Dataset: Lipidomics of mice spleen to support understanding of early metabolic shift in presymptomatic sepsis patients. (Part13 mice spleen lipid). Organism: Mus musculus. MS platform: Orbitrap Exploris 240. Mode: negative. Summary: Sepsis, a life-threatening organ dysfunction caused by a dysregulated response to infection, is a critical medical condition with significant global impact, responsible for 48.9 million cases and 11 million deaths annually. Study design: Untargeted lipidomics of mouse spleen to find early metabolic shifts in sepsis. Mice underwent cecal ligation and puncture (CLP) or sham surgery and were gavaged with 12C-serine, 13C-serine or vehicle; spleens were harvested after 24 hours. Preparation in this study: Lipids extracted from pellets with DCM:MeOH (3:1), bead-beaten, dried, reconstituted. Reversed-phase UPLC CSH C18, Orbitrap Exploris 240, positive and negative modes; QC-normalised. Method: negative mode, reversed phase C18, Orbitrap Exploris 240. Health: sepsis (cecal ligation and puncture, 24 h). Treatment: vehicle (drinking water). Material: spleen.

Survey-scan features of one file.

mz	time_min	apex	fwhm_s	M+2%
782.494	8.23	2.6e5	8	-
984.088	8.23	2.3e5	6	-
812.574	8.23	2.0e5	8	-
1147.094	8.24	1.8e5	9	-
829.579	8.25	1.3e6	13	-
810.566	8.25	1.3e6	10	-
879.194	8.25	9.6e5	8	60
896.561	8.25	2.6e5	9	-
844.473	8.25	2.2e5	12	-
523.080	8.26	5.6e5	8	20
791.542	8.26	3.3e5	8	-
1056.046	8.26	1.8e5	6	-
1145.094	8.27	1.6e5	7	-
522.083	8.28	8.6e5	8	-
811.569	8.28	7.3e5	10	-
876.157	8.28	3.7e5	14	-
896.080	8.28	2.2e5	8	-
967.175	8.28	1.9e5	12	80
1055.155	8.28	1.4e5	9	-
892.085	8.29	6.7e5	10	94
595.099	8.29	5.9e5	7	41
713.146	8.29	1.9e5	14	63
814.500	8.30	1.2e6	9	-
902.114	8.30	6.4e5	8	53
944.457	8.30	4.0e5	9	20
445.085	8.30	3.4e5	8	25
878.121	8.30	2.6e5	7	38
877.122	8.30	2.2e5	8	-
804.471	8.30	1.9e5	7	-
1131.132	8.30	1.7e5	6	-
866.457	8.30	1.5e5	9	-
876.469	8.31	7.2e5	8	20
793.169	8.31	6.4e5	7	91
820.188	8.31	4.3e5	7	59
757.191	8.31	3.3e5	7	65
636.278	8.31	2.8e5	7	-
1132.137	8.31	2.1e5	8	-
1012.445	8.31	1.7e5	9	-
882.487	8.32	2.9e5	8	-
829.193	8.32	2.0e5	7	-
